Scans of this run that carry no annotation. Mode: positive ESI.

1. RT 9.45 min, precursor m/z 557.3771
dominant (>50%) | 538.9952
intermediate (15-50%) | 539.9788 526.0251 525.0386 286.9976
minor (<15%) | 541.9586 540.9663 538.3950 528.0519 526.9899 524.0239 514.0382 513.0533 511.0265 425.2588 273.0159 272.0294 258.9989 214.0398

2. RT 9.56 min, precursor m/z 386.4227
dominant (>50%) | 368.2591
intermediate (15-50%) | 369.2709 367.3101 366.3917
minor (<15%) | 350.3492 349.2267 348.3716 326.2109 295.1554 294.2958 225.0886

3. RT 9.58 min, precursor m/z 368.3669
dominant (>50%) | 350.2565
intermediate (15-50%) | 351.3172 349.2381 348.3284
minor (<15%) | 361.1799 332.3218 331.1377 326.2516 325.2321 322.3819 311.3685 310.2777 309.1705 308.2178 307.1693 306.3243 296.1992 295.1693 294.2460 292.1693 291.2186 279.1652 273.2487 269.0723 253.0878 247.0780 239.0079 223.1559 221.0992 213.1367 185.0780 177.1737 151.0706 149.0838 123.1333 109.1108

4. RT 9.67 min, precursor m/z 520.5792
dominant (>50%) | 502.2705 184.0294
intermediate (15-50%) | 503.2874
minor (<15%) | 509.7095 504.3172 500.5860 386.0846 298.1011 184.9995

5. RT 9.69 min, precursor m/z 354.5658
dominant (>50%) | 336.2867
intermediate (15-50%) | 337.3629 294.2581
minor (<15%) | 338.2898 313.3743 312.2785 295.2809 284.2865 267.2716 252.1504 224.1885 193.1862 137.1157 109.0694

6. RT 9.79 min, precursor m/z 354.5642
dominant (>50%) | 336.2543
intermediate (15-50%) | 337.3045 294.2643
minor (<15%) | 338.2680 335.3231 312.2524 298.2072 295.2961 280.2352 254.2172 240.1579 224.1957 110.9787

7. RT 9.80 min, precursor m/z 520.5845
dominant (>50%) | 502.2859
intermediate (15-50%) | 503.2396 184.0401
minor (<15%) | 504.2738 443.1989 431.2481 185.0529

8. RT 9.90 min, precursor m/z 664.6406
dominant (>50%) | 646.2349 553.1613
intermediate (15-50%) | 647.2250 607.2201 606.1823 551.2142
minor (<15%) | 648.3180 645.2874 630.4277 629.1080 628.2625 621.2794 620.2218 619.0639 618.5251 617.1517 608.1357 578.2052 552.2152 551.8573 537.2225 535.2173 495.2208 493.1951 480.1723 453.1767 451.2993 402.2557 388.2406 354.1487 348.2108 340.0523 275.2155 244.9620 217.9155 216.9908

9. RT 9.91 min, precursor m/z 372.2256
dominant (>50%) | 354.3175 352.2636
intermediate (15-50%) | 355.3487 353.2997
minor (<15%) | 357.0151 336.3726 311.2702 310.2498 282.3229 275.1721 261.1156

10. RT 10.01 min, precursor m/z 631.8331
dominant (>50%) | 614.2579
intermediate (15-50%) | 616.2899 615.2542 613.2271 402.3008 402.0889 275.2328 232.0449 214.0459
minor (<15%) | 612.3417 598.1067 596.3143 595.2211 594.2114 586.3196 503.3011 490.2271 487.1591 485.2133 477.9822 471.2993 469.2630 467.2047 400.2817 386.2180 374.3245 373.4019 349.1781 335.0679 331.2828 317.0237 283.0323 267.2411 261.2087 247.0359 215.0402

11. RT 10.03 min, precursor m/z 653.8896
dominant (>50%) | 638.3040 636.2882 610.2682 608.2585 527.2959 525.2051
intermediate (15-50%) | 637.2229 611.3033 609.2706 528.2577 526.2863 511.2835 510.2952 509.2742 508.3120 507.2899 407.1153 396.3109
minor (<15%) | 639.2629 637.5442 634.3985 622.3853 619.3690 618.5668 580.3798 566.3096 543.4166 513.3193 512.2345 484.3235 442.2949 423.3124 422.2233 365.8980 362.1368 333.0540

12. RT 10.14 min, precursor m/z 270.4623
dominant (>50%) | 251.0620
intermediate (15-50%) | 241.0836 209.1152 202.0526 186.9590 101.1154
minor (<15%) | 235.0844 233.8967 215.1776 198.9895 186.1078 112.9617

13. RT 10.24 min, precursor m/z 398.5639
dominant (>50%) | 380.3347 338.3274
intermediate (15-50%) | 381.3350 339.3151
minor (<15%) | 382.2730 368.4093 362.2961 352.3175 340.3274 336.3497 297.2934 296.3158 146.0600 128.1219 111.1157

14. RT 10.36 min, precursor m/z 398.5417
dominant (>50%) | 380.3205 338.3336
intermediate (15-50%) | 381.3530
minor (<15%) | 392.4293 382.4492 382.1546 379.3481 375.3343 372.1892 368.2672 364.3428 362.2752 354.2653 353.2349 352.3901 350.3618 340.2623 339.2755 336.3330 328.1959 324.2094 319.2721 316.1157 314.2678 300.0531 297.2328 296.3008 283.3342 272.1468 252.0845 243.0847

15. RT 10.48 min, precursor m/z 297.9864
dominant (>50%) | 141.0220 125.0218 111.0820
intermediate (15-50%) | 278.1144
minor (<15%) | 268.3234

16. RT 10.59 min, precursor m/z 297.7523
dominant (>50%) | 125.1007 111.0769
intermediate (15-50%) | 139.0844 127.1441
minor (<15%) | 254.2714 208.9930 153.0841

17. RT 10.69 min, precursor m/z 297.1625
dominant (>50%) | 111.1388
intermediate (15-50%) | 125.1483
minor (<15%) | 289.1783 277.1468 253.8344 249.2088 183.0512 180.0510 153.1115 112.1156 109.1150

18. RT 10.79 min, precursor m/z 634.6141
dominant (>50%) | 521.1848
intermediate (15-50%) | 617.2932 522.1768 449.2332 421.2031 336.1035 308.0908
minor (<15%) | 618.4896 618.2866 616.3569 600.3717 550.2690 549.1841 536.1766 535.1956 523.2535 516.2653 508.1894 507.1760 450.2181 439.1853 422.2369 354.1465 338.1576 337.1567 335.2263 326.0686 322.1254 310.1339 309.0756 294.1549 289.0256 236.0394 219.1437 218.0510 196.0469

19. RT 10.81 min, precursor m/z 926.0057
dominant (>50%) | 612.1973
intermediate (15-50%) | 613.2016 589.2285
minor (<15%) | 908.3558 907.6517 907.2980 906.5822 906.4001 905.4075 893.2271 889.3357 875.7405 861.9710 861.2918 851.4020 832.9391 801.3033 745.7719 667.3987 646.4009 611.1094 610.7426 590.3062 589.8077 584.2599 514.8975 500.2165 499.1774 486.2426 478.1781 465.1685 464.4594 400.2567 399.0700 392.9958 286.1494

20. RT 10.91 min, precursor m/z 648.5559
dominant (>50%) | 535.2175 463.1846 435.2010 336.1226
intermediate (15-50%) | 550.2022 549.2048 536.2141 464.1735 436.2066 322.1332
minor (<15%) | 620.2756 576.2389 563.1891 551.2089 537.2526 521.2310 480.1649 479.1451 465.2056 454.2477 453.2301 451.2306 450.1987 449.2233 364.1330 363.1309 354.1027 350.1830 340.1571 337.1189 323.1892 308.1157 250.0516 222.0179 218.0936 204.0764

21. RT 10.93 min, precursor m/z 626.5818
dominant (>50%) | 598.2567 214.1005 196.1124
intermediate (15-50%) | 513.1866 413.2080 385.1524 197.1127 186.0932
minor (<15%) | 600.3187 599.3427 599.1842 597.4659 580.2444 527.2526 525.6807 514.2343 500.3467 499.2089 498.2814 486.2737 486.0551 485.2148 432.1797 431.2800 431.0899 427.1799 414.1794 386.1219 384.3661 314.1123 300.0020 232.0480 228.0361 215.0522 210.0971 200.0540

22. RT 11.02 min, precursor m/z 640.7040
dominant (>50%) | 527.2467 214.0960 196.0891
intermediate (15-50%) | 427.1827
minor (<15%) | 613.3386 612.3510 612.1245 528.3622 528.1954 526.5260 446.2717 445.1419 444.9204 428.1760 426.6566 399.1160 332.1782 315.2829 315.1212 314.2343 313.9595 268.1465 215.0820 214.7766 198.1465 197.1288 186.1251 185.8697

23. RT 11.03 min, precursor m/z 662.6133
dominant (>50%) | 549.2085 336.1310
intermediate (15-50%) | 550.1951 449.1822
minor (<15%) | 644.2113 643.2719 565.2405 562.2056 551.1389 463.4287 450.1524 448.1174 378.2054 354.0928 338.0958 337.1104 335.2625 331.9295 268.0220 254.0634 236.0884 219.0865 218.0714 196.0615

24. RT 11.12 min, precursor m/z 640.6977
dominant (>50%) | 214.1059 196.0765
intermediate (15-50%) | 612.2053 527.2153 427.1855
minor (<15%) | 622.3057 621.9774 613.3190 534.2722 529.2140 528.3005 528.1815 445.0654 444.8366 444.1573 428.1299 414.1714 399.8368 346.0844 315.1716 314.1229 271.1158 269.1068 268.0473 232.1801 215.1357 198.1556 197.0958 186.1649

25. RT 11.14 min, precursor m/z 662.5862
dominant (>50%) | 549.2279 336.1401
intermediate (15-50%) | 550.2071 449.1877 337.1173
minor (<15%) | 644.3088 643.2539 563.1442 562.2341 551.2385 467.1772 450.2053 355.1389 354.1269 338.1341 236.1067 219.1402 218.0989 196.0898

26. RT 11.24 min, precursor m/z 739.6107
dominant (>50%) | 737.3071 714.2719 694.2404 427.2098 413.8782 244.1155
intermediate (15-50%) | 721.4286 704.5840 669.2701 642.2731 640.2473 640.0912 588.2713 586.9890 524.2100 498.9930 422.0838 347.2402
minor (<15%) | 720.2410 627.2672 414.2566

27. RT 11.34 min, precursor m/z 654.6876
dominant (>50%) | 214.0781 210.0850 196.1232
intermediate (15-50%) | 626.3206 541.2138 527.2207 441.2145 228.1074
minor (<15%) | 636.2252 628.3868 627.3740 627.1794 543.1372 542.2178 540.5394 529.1227 528.2239 459.1037 445.1993 442.1995 428.3099 427.2078 412.6753 399.1422 345.1096 328.0346 315.9288 315.2236 314.1250 268.1782 229.2223 215.0439 211.0742 200.1334 197.0426 186.1089

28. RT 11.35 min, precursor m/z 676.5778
dominant (>50%) | 563.2418 336.1391
intermediate (15-50%) | 564.2230 549.2150 463.1512 350.1455 337.1251
minor (<15%) | 632.2634 565.2114 550.1768 482.1544 481.0955 464.1588 463.3311 450.2207 449.2300 392.2720 368.1696 354.1115 352.1963 351.0848 338.0896 322.0841 250.0787 237.0529 236.0931 232.0697 219.0528 218.0710

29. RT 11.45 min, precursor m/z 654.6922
dominant (>50%) | 210.1270 196.1024
intermediate (15-50%) | 541.2156 441.2123 427.2212 228.1607 214.0925
minor (<15%) | 636.2942 627.3771 626.2966 625.8553 625.0547 542.2773 540.3112 528.2133 527.2898 526.8353 458.8816 445.1367 442.2021 440.8412 428.3272 414.1994 412.7818 398.4062 315.0960 314.1533 282.1470 232.0215 215.9278 215.1234 212.0219 211.1182 199.9973 197.0919 186.2393

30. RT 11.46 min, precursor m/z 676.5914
dominant (>50%) | 563.2442 336.0931
intermediate (15-50%) | 564.2258 549.1877 463.2326 449.2043 350.0947 337.1501
minor (<15%) | 658.3090 632.2452 576.3503 565.2414 550.2138 468.2035 467.3502 464.2569 451.3265 450.1461 377.1786 369.2458 368.1245 354.1401 352.2570 351.1675 350.9572 338.1590 303.2373 255.0215 254.0996 250.2183 249.9671 236.1126 232.0853 219.0219 218.0387 196.1386

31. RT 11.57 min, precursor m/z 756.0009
dominant (>50%) | 608.1474 574.6185 539.9936 513.1278 498.1022 482.0224 481.2405
intermediate (15-50%) | 719.3952 710.0970 709.5533 707.4274 655.9984 654.4626 653.9903 627.3361 625.1473 574.1172 573.8994 542.3969 513.4960 499.0845 497.0945 487.1782 482.9754
minor (<15%) | 708.3250 693.1793 594.5408 575.5565 573.6104 569.9172 514.9579 501.0423 497.2333 391.2695 343.0495 292.2361

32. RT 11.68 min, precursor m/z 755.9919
dominant (>50%) | 654.3324 578.6177 499.1140 497.0868
intermediate (15-50%) | 737.5222 718.5836 710.3027 655.4178 655.2232 612.4904 573.9279 543.1156 535.2457 527.3970 514.2147 512.9597 501.0527 498.1474 496.5885 495.9342 495.1787 469.2401 449.1778 443.1157 412.9452 355.1153 327.1469 227.9907 211.1152
minor (<15%) | 736.5851 704.1780 624.1749 609.1453 608.2070 574.7715 274.1781

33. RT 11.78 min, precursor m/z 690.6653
dominant (>50%) | 577.2349 563.2017 350.1298
intermediate (15-50%) | 578.2690 564.2101 463.2055 351.1445 336.1306 232.1173
minor (<15%) | 646.2208 579.2880 576.3027 565.2546 495.2600 481.2264 477.2777 465.3087 464.2150 369.1667 368.1245 355.1523 354.1713 352.1992 338.1597 337.1166 269.0544 250.0801 236.0818 233.1807 219.0658 218.0890 210.1390

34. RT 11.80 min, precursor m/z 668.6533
dominant (>50%) | 210.1238
intermediate (15-50%) | 541.2541 228.1432 196.1193
minor (<15%) | 667.0333 651.3678 641.2822 640.3152 639.5870 556.2944 555.2595 542.2882 540.3273 473.1249 459.1892 458.8285 456.2682 455.2495 442.1501 441.2350 414.1597 328.1483 296.0428 282.1296 246.0258 229.1245 214.1043 211.1163 200.1503 198.2350 197.0732 186.9907

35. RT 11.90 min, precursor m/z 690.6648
dominant (>50%) | 563.2451 350.1523
intermediate (15-50%) | 578.2357 577.2189 564.2653 477.2116 463.1667 351.1160 336.1340 232.0937
minor (<15%) | 646.2401 579.2960 565.1995 496.3344 495.1961 478.3025 478.1195 465.1595 464.1914 369.2495 369.0867 368.1566 364.1066 354.1418 352.1465 338.1003 337.1262 335.7695 250.0791 235.9797 233.1052 218.0921 210.1428

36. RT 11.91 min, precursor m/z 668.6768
dominant (>50%) | 210.1436
intermediate (15-50%) | 541.2460 441.2208 228.0872 214.1018
minor (<15%) | 641.2429 640.3458 640.0822 556.4384 556.0802 555.2762 543.1586 542.2675 540.5701 513.2408 473.1710 460.1164 459.1853 458.3412 456.1405 455.1920 442.0446 329.2337 328.1801 314.0815 246.0250 229.1398 224.2095 215.1044 212.1518 211.1727 200.0759 196.0551

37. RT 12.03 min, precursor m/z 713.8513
dominant (>50%) | 668.3222
intermediate (15-50%) | 669.2885
minor (<15%) | 670.3495 640.2642 555.2058 541.3009 459.0065 455.2286 441.3355 228.0820 214.0045 211.1125 210.1367 196.0344

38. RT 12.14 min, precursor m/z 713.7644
dominant (>50%) | 668.3130
intermediate (15-50%) | 669.2604
minor (<15%) | 696.3210 670.2312 641.3663 640.3318 555.2294 542.2551 541.2424 473.1836 459.0717 455.1968 441.1975 228.0824 224.1033 214.0804 211.0576 210.0957 196.0931

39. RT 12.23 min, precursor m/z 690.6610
dominant (>50%) | 577.2470 563.2428 350.1273
intermediate (15-50%) | 578.2723 564.2191 477.2307 463.2679 351.1314 336.1163 232.0887
minor (<15%) | 672.4688 648.1161 590.5206 579.2861 577.7839 576.2283 565.1802 533.3075 481.2058 478.2138 477.9709 464.2578 381.2408 369.1344 368.1593 367.2975 364.1390 354.0261 352.1661 338.1600 337.1224 250.1085 237.0216 233.0347 218.0675 210.1075

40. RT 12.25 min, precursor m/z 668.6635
dominant (>50%) | 210.1415
intermediate (15-50%) | 541.2260 228.0623 211.0974 196.0634
minor (<15%) | 651.4907 648.4299 641.3284 640.3599 640.2075 556.2752 555.2654 543.2004 542.2640 540.2700 460.2734 459.1745 456.1506 455.2191 442.1070 441.2404 429.1783 428.2796 428.0963 414.1645 328.1170 282.1928 242.0536 229.1132 224.1152 214.1175 209.7780 200.2378 200.0335 197.1612 186.0798

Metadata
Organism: Fungi
Acquired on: amaZon X
Preparation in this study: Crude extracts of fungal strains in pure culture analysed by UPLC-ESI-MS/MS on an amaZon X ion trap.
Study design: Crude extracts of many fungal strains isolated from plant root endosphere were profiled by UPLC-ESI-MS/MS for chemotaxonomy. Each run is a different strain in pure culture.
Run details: method: UPLC-ESI-MS/MS, amaZon X; setting: root endosphere isolate; material: crude extract of pure fungal culture
Project: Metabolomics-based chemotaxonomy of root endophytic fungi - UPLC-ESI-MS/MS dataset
